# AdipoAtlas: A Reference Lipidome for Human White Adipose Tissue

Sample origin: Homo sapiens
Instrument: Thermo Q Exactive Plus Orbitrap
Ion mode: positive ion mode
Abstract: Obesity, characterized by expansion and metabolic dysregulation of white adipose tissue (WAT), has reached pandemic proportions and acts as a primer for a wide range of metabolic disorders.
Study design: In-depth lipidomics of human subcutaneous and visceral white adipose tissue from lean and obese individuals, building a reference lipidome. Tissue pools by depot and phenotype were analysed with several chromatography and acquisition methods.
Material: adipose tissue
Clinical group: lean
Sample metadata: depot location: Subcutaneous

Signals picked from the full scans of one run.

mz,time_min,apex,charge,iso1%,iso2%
176.983,0.04,3.5e6,-,-,-
259.147,0.05,7.7e6,1,12,5
236.071,0.06,5.6e6,-,-,-
198.185,0.12,5.2e6,-,-,-
157.975,0.13,2.0e7,-,-,-
157.975,0.16,2.1e7,1,4,1
199.001,0.29,3.9e7,-,-,-
200.997,0.29,1.5e7,1,7,15
199.999,0.29,5.2e6,1,3,20
157.975,0.31,2.0e7,-,-,-
159.970,0.31,8.2e6,1,5,-
158.012,0.31,5.7e6,1,5,1
198.185,0.38,6.0e6,-,-,-
181.028,0.38,4.4e6,1,7,-
199.039,0.38,3.2e6,1,8,-
157.975,0.41,1.9e7,-,-,-
157.975,0.44,1.7e7,-,-,-
229.010,0.50,8.5e6,1,8,8
1108.846,0.59,3.2e6,1,86,35
446.399,0.60,4.9e8,1,32,5
429.373,0.60,3.9e8,1,28,2
427.357,0.60,1.1e7,1,30,19
444.384,0.60,1.0e7,1,27,16
432.383,0.60,7.2e6,1,26,-
440.352,0.60,6.3e6,1,31,-
431.352,0.60,4.4e6,1,37,-
420.332,0.61,1.4e7,1,26,-
419.352,0.61,1.1e7,1,35,-
415.357,0.61,1.0e7,1,17,-
530.457,0.61,9.0e6,1,37,-
462.394,0.61,8.3e6,1,29,-
428.389,0.61,6.5e6,1,36,-
430.244,0.61,5.1e6,-,-,-
568.428,0.61,4.5e6,1,48,-
570.444,0.61,3.2e6,1,51,-
234.185,0.62,3.1e7,1,12,-
583.408,0.62,8.6e6,-,-,-
565.405,0.62,8.2e6,1,46,14
401.342,0.62,7.4e6,1,34,-
606.619,0.62,5.9e6,1,42,-
463.378,0.62,3.9e6,-,-,-
440.410,0.62,3.6e6,-,-,-
516.442,0.62,3.5e6,1,36,-
382.368,0.63,1.0e8,1,26,4
663.454,0.63,2.8e7,1,46,10
556.530,0.63,1.4e7,1,37,-
636.556,0.63,1.1e7,-,-,-
391.284,0.63,1.0e7,1,29,-
550.520,0.63,6.9e6,1,42,-
632.634,0.63,6.7e6,1,46,-
538.520,0.63,6.0e6,-,-,-
150.027,0.63,4.6e6,-,-,-
557.393,0.63,3.8e6,-,-,-
846.755,0.63,9.3e6,1,60,-
428.410,0.64,3.9e7,1,30,-
205.086,0.64,3.2e7,1,15,-
484.473,0.64,3.0e7,1,31,5
610.541,0.64,2.5e7,1,40,-
482.457,0.64,2.2e7,1,33,-
877.805,0.64,1.9e7,-,-,-
638.572,0.64,1.8e7,1,41,9
294.207,0.64,1.2e7,-,-,-
680.480,0.64,1.2e7,1,49,-
165.048,0.64,1.1e7,1,10,-
641.582,0.64,9.2e6,1,44,-
820.739,0.64,7.2e6,1,70,-
873.774,0.64,4.6e6,-,-,-
608.525,0.64,4.6e6,-,-,-
181.029,0.64,4.4e6,-,-,-
403.233,0.64,3.5e6,-,-,-
634.541,0.64,3.2e6,1,53,-
221.117,0.64,3.2e6,-,-,-
279.159,0.65,1.1e8,1,17,1
444.405,0.65,3.4e7,1,29,-
874.786,0.65,2.6e7,1,62,-
612.557,0.65,2.4e7,1,42,10
848.771,0.65,1.9e7,1,56,-
902.817,0.65,1.5e7,1,74,-
385.346,0.65,1.4e7,-,-,-
584.525,0.65,1.1e7,1,36,-
850.787,0.65,1.0e7,1,60,19
464.446,0.65,9.7e6,-,-,-
577.519,0.65,8.9e6,1,38,-
822.755,0.65,7.9e6,1,58,-
568.530,0.65,7.8e6,1,45,-
336.326,0.65,7.7e6,-,-,-
582.510,0.65,5.7e6,1,35,-
575.504,0.65,5.4e6,1,38,-
310.311,0.65,5.2e6,1,26,-
447.384,0.65,4.8e6,1,42,-
339.289,0.65,4.6e6,-,-,-
313.274,0.65,4.3e6,-,-,-
549.488,0.65,4.2e6,-,-,-
603.535,0.65,4.0e6,-,-,-
556.494,0.65,3.6e6,1,33,-
674.463,0.65,3.5e6,-,-,-
584.412,0.65,3.2e6,-,-,-
900.802,0.66,1.0e7,1,63,-
309.206,0.66,8.6e6,1,23,-
637.560,0.66,5.2e6,-,-,-
247.227,0.66,4.8e6,-,-,-
163.075,0.66,4.1e6,-,-,-
271.063,0.66,3.4e6,-,-,-
876.802,0.67,3.3e7,-,-,-
878.808,0.67,6.5e6,1,23,-
333.264,0.67,4.3e6,-,-,-
275.258,0.67,4.2e6,-,-,-
289.274,0.67,4.1e6,-,-,-
306.300,0.67,4.1e6,-,-,-
898.786,0.67,3.9e6,1,83,-
354.300,0.67,3.4e6,-,-,-
338.342,0.68,2.1e8,1,24,3
430.381,0.68,1.5e8,1,33,5
432.238,0.68,5.9e7,1,26,3
445.368,0.68,1.3e7,-,-,-
165.091,0.68,1.1e7,-,-,-
350.290,0.68,1.0e7,1,20,-
872.770,0.68,8.4e6,-,-,-
227.201,0.68,6.8e6,-,-,-
301.141,0.68,6.8e6,-,-,-
350.327,0.68,6.2e6,1,20,40
904.833,0.68,5.2e6,1,67,25
578.587,0.68,5.0e6,-,-,-
219.174,0.68,4.8e6,-,-,-
386.350,0.68,4.6e6,-,-,-
599.390,0.68,4.3e6,1,29,-
485.359,0.68,3.8e6,-,-,-
487.324,0.68,3.8e6,-,-,-
395.320,0.68,3.7e6,-,-,-
867.526,0.68,3.2e6,1,49,-
593.414,0.69,7.3e6,1,43,-
443.298,0.69,5.1e6,-,-,-
329.005,0.69,4.6e6,-,-,-
233.175,0.69,4.5e6,-,-,-
327.008,0.69,4.3e6,-,-,-
183.102,0.69,4.1e6,-,-,-
415.212,0.69,6.9e7,1,23,4
277.201,0.69,2.9e7,1,14,-
267.172,0.69,2.7e7,1,19,5
171.138,0.69,2.3e7,1,12,-
370.188,0.69,8.0e6,-,-,-
286.144,0.69,7.6e6,1,19,-
299.183,0.69,6.8e6,-,-,-
211.110,0.69,6.3e6,-,-,-
336.311,0.69,5.9e6,-,-,-
308.280,0.69,4.9e6,-,-,-
250.119,0.69,4.8e6,-,-,-
378.322,0.69,4.5e6,-,-,-
437.193,0.69,4.1e6,-,-,-
227.164,0.69,3.9e6,-,-,-
510.364,0.69,3.8e6,-,-,-
299.121,0.69,3.7e6,-,-,-
612.307,0.69,3.6e6,-,-,-
196.118,0.69,3.6e6,-,-,-
249.206,0.69,3.6e6,-,-,-
399.272,0.69,3.5e6,-,-,-
219.095,0.69,3.5e6,-,-,-
333.300,0.69,3.2e6,-,-,-
207.159,0.70,4.7e7,1,12,7
316.212,0.70,3.4e7,1,17,-
294.228,0.70,3.2e7,1,15,-
438.343,0.70,2.0e7,1,26,-
394.316,0.70,1.7e7,-,-,-
860.604,0.70,9.6e6,1,57,14
675.676,0.70,8.0e6,1,46,-
324.290,0.70,5.5e6,-,-,-
416.366,0.70,5.1e6,-,-,-
460.269,0.70,5.1e6,1,34,-
446.376,0.70,4.3e6,-,-,-
377.290,0.70,4.2e6,-,-,-
592.406,0.70,4.2e6,-,-,-
193.144,0.70,3.8e6,-,-,-
307.248,0.70,3.5e6,-,-,-
466.338,0.70,3.3e6,-,-,-
414.322,0.70,3.3e6,-,-,-
205.080,0.71,1.2e8,1,13,4
224.186,0.71,1.6e7,-,-,-
380.337,0.71,8.3e6,-,-,-
179.092,0.71,7.5e6,-,-,-
251.185,0.71,6.5e6,-,-,-
422.348,0.71,5.9e6,1,24,-
164.040,0.71,4.2e6,-,-,-
346.223,0.71,4.1e6,-,-,-
319.284,0.71,3.6e6,-,-,-
235.181,0.72,5.8e7,1,14,-
394.353,0.72,7.5e6,-,-,-
179.064,0.72,7.5e6,-,-,-
198.185,0.72,5.6e6,-,-,-
726.494,0.72,4.2e6,1,56,-
223.118,0.73,1.1e7,1,13,-
366.322,0.73,3.8e6,-,-,-
245.129,0.74,1.2e7,1,13,-
466.374,0.74,6.5e6,-,-,-
229.141,0.74,3.9e6,-,-,-
352.306,0.74,3.3e6,-,-,-
228.196,0.75,3.7e7,1,14,-
240.144,0.75,5.1e6,-,-,-
424.363,0.76,1.1e7,1,22,-
438.379,0.76,1.1e7,1,21,-
410.348,0.76,5.5e6,1,30,-
214.180,0.76,5.2e6,-,-,-
264.269,0.76,5.0e6,1,24,-
275.212,0.76,3.2e7,1,18,-
482.369,0.76,2.1e7,1,31,-
173.107,0.76,1.4e7,1,14,-
510.400,0.76,7.8e6,1,28,-
396.332,0.76,5.8e6,1,19,-
294.279,0.76,5.5e6,1,22,-
502.374,0.76,3.3e6,-,-,-
312.290,0.77,1.5e8,1,21,2
172.072,0.77,5.4e7,1,6,-
216.113,0.77,4.6e6,-,-,-
295.175,0.77,3.4e6,-,-,-
298.274,0.78,2.9e7,1,19,-
526.395,0.78,2.2e7,1,26,-
482.405,0.78,1.3e7,1,27,-
468.390,0.78,1.2e7,1,31,-
454.374,0.78,7.5e6,1,29,-
554.427,0.78,7.4e6,1,32,-
440.359,0.78,5.9e6,1,23,-
496.421,0.78,3.8e6,1,28,-
310.274,0.78,3.7e6,-,-,-
317.157,0.78,3.2e6,-,-,-
546.400,0.79,3.5e6,-,-,-
330.300,0.79,3.5e6,1,23,-
209.138,0.80,6.8e6,1,11,-
173.079,0.81,1.3e7,1,7,-
512.416,0.81,8.6e6,1,32,-
598.453,0.81,5.6e6,1,35,-
159.124,0.81,3.9e6,-,-,-
644.510,0.82,1.9e7,1,40,9
570.422,0.82,1.8e7,1,30,6
526.432,0.82,1.0e7,1,30,-
356.228,0.82,8.9e6,1,15,-
498.400,0.82,5.3e6,1,28,-
384.322,0.82,4.7e6,1,21,-
654.442,0.82,3.7e6,1,44,-
518.457,0.82,3.5e6,-,-,-
151.097,0.82,5.3e7,-,-,-
484.385,0.82,5.3e6,1,25,-
698.469,0.82,4.5e6,1,36,-
204.113,0.83,3.2e6,-,-,-
168.123,0.84,9.6e6,1,7,-
570.458,0.84,6.7e6,-,-,-
556.442,0.84,6.3e6,1,28,-
270.191,0.84,3.6e6,-,-,-
642.479,0.85,4.6e6,1,37,-
152.100,0.85,3.8e6,1,14,-
195.123,0.86,2.6e8,1,0,1
217.105,0.86,4.1e7,1,9,-
212.149,0.86,1.6e7,1,10,-
614.448,0.86,1.4e7,1,32,7
177.112,0.86,3.7e6,-,-,-
196.126,0.87,2.2e7,1,12,-
218.129,0.87,1.4e7,1,14,-
542.427,0.87,3.9e6,1,31,-
240.181,0.89,6.2e6,1,10,-
742.495,0.89,5.1e6,1,41,10
614.484,0.89,5.0e6,1,34,-
528.411,0.89,4.1e6,1,28,-
658.474,0.90,1.5e7,1,36,8
326.086,0.90,8.6e6,1,20,25
686.505,0.90,5.0e6,1,39,-
600.468,0.90,4.7e6,1,32,-
207.149,0.90,3.8e6,-,-,-
279.144,0.90,3.3e6,-,-,-
372.223,0.91,2.1e7,1,14,-
232.108,0.91,8.1e6,1,16,-
323.170,0.91,4.1e6,-,-,-
358.187,0.95,1.4e7,1,18,-
786.521,0.95,5.9e6,1,42,12
293.175,0.95,4.6e6,1,20,-
730.531,0.95,4.5e6,1,39,10
658.510,0.95,3.4e6,1,41,-
644.494,0.95,3.3e6,1,35,-
239.149,0.95,1.7e8,1,11,-
261.131,0.95,2.4e7,-,-,-
702.500,0.95,1.1e7,-,-,-
348.210,0.95,6.3e6,-,-,-
284.207,0.95,5.0e6,1,16,-
153.066,0.95,3.2e6,-,-,-
256.175,0.96,7.1e7,1,10,1
703.503,0.98,4.5e6,-,-,-
416.249,1.00,1.2e7,1,18,-
746.526,1.03,1.1e7,1,41,10
830.547,1.03,5.3e6,1,46,14
340.197,1.03,3.8e6,1,17,-
774.557,1.03,3.7e6,1,42,-
570.547,1.04,1.0e7,1,37,8
446.303,1.04,9.6e6,-,-,-
460.319,1.04,3.8e6,-,-,-
184.108,1.04,3.7e6,1,11,-
424.290,1.04,3.6e6,-,-,-
367.196,1.04,3.3e6,-,-,-
759.587,1.07,5.6e6,-,-,-
446.805,1.08,4.7e6,2,27,-
460.275,1.09,6.7e6,1,20,4
300.202,1.10,1.4e8,1,12,1
874.573,1.10,3.4e6,1,48,-
283.175,1.11,5.5e7,1,12,1
305.157,1.11,1.4e7,1,13,-
246.124,1.11,1.4e7,1,14,-
790.552,1.11,6.3e6,1,43,12
223.096,1.11,3.9e6,1,14,-
246.206,1.16,3.3e6,-,-,-
202.180,1.17,5.7e7,1,11,1
468.317,1.17,1.1e7,2,50,-
428.249,1.17,1.1e7,-,-,-
384.223,1.17,8.1e6,1,17,-
482.332,1.17,4.0e6,2,59,-
806.562,1.18,1.3e7,1,45,14
440.322,1.18,3.3e6,2,46,-
504.301,1.20,4.0e6,1,20,-
311.185,1.21,9.6e6,1,17,-
426.306,1.21,7.1e6,-,-,-
167.107,1.23,3.3e6,1,12,-
426.808,1.24,3.8e6,-,-,-
344.228,1.27,1.2e8,1,15,-
327.201,1.27,1.4e7,1,15,-
349.183,1.27,7.3e6,1,13,-
269.088,1.27,4.4e6,1,11,-
472.275,1.30,1.5e7,1,21,4
256.208,1.30,1.3e7,-,-,-
490.330,1.30,8.8e6,2,54,-
244.191,1.31,2.9e7,1,12,-
226.180,1.31,2.2e7,1,16,-
214.090,1.33,5.7e7,-,-,-
448.319,1.35,8.0e6,2,47,-
388.254,1.44,8.3e7,1,18,2
393.209,1.44,4.2e6,1,18,-
371.227,1.44,3.3e6,1,20,-
512.845,1.45,3.3e6,-,-,-
512.343,1.50,6.4e6,1,16,-
470.332,1.56,5.9e6,2,48,-
516.302,1.62,2.0e7,1,24,4
432.280,1.66,6.3e7,1,21,3
296.170,1.70,1.1e7,1,12,-
534.356,1.70,5.0e6,2,54,-
437.236,1.70,3.3e6,1,23,-
199.001,1.72,2.8e7,-,-,-
200.997,1.72,1.1e7,-,-,-
492.345,1.74,4.6e6,2,52,-
214.090,1.76,5.6e7,-,-,-
157.975,1.76,1.4e7,-,-,-
158.013,1.76,6.1e6,-,-,-
159.970,1.76,5.5e6,-,-,-
560.328,1.79,2.6e7,1,27,5
409.331,1.82,5.4e7,1,29,4
181.028,1.82,5.4e6,-,-,-
476.307,1.86,5.6e7,1,23,4
200.997,1.86,1.0e7,-,-,-
481.262,1.86,3.2e6,1,23,-
278.190,1.91,4.9e6,-,-,-
328.321,1.94,3.6e6,1,21,-
198.185,1.95,5.6e6,-,-,-
300.298,1.97,6.0e6,-,-,-
314.305,1.97,4.0e6,-,-,-
300.289,2.00,7.8e8,1,20,2
282.279,2.00,1.7e8,1,18,1
159.970,2.01,4.7e6,-,-,-
202.180,2.03,2.2e7,-,-,-
298.274,2.03,7.6e6,-,-,-
251.135,2.03,4.5e6,-,-,-
286.274,2.04,1.0e8,1,17,1
605.357,2.04,6.6e6,1,22,-
268.263,2.04,2.6e7,1,16,-
248.222,2.05,7.2e6,1,15,-
604.354,2.06,2.2e7,-,-,-
191.103,2.06,3.6e6,1,9,-
200.997,2.07,9.4e6,-,-,-
202.180,2.08,4.1e7,1,11,1
274.274,2.08,6.3e6,1,21,-
159.970,2.08,4.9e6,-,-,-
159.970,2.11,4.6e6,-,-,-
520.333,2.12,4.9e7,1,25,4
198.185,2.18,5.3e6,-,-,-
288.290,2.28,1.1e7,-,-,-
333.207,2.35,8.4e6,2,30,-
324.694,2.35,4.6e6,2,30,-
218.211,2.36,3.2e6,1,14,-
295.161,2.38,4.7e6,1,11,-
192.123,2.38,3.9e6,1,9,-
564.359,2.40,6.2e7,1,26,5
648.380,2.40,2.6e7,1,33,6
569.314,2.40,3.7e6,1,26,6
154.098,2.46,4.5e6,1,8,-
408.296,2.52,7.7e6,1,20,2
246.206,2.59,6.8e6,1,14,-
587.388,2.59,4.7e6,2,71,-
319.163,2.60,7.7e6,1,17,-
608.385,2.62,4.3e7,1,31,6
278.190,2.62,2.6e7,1,21,2
346.707,2.62,1.4e7,2,32,-
357.698,2.62,3.4e6,2,39,-
355.220,2.63,3.8e7,2,34,-
313.209,2.64,3.4e6,2,30,-
692.406,2.65,2.0e7,1,33,8
264.232,2.67,6.4e6,1,19,-
279.155,2.68,4.5e6,1,13,-
339.187,2.69,5.3e6,1,14,-
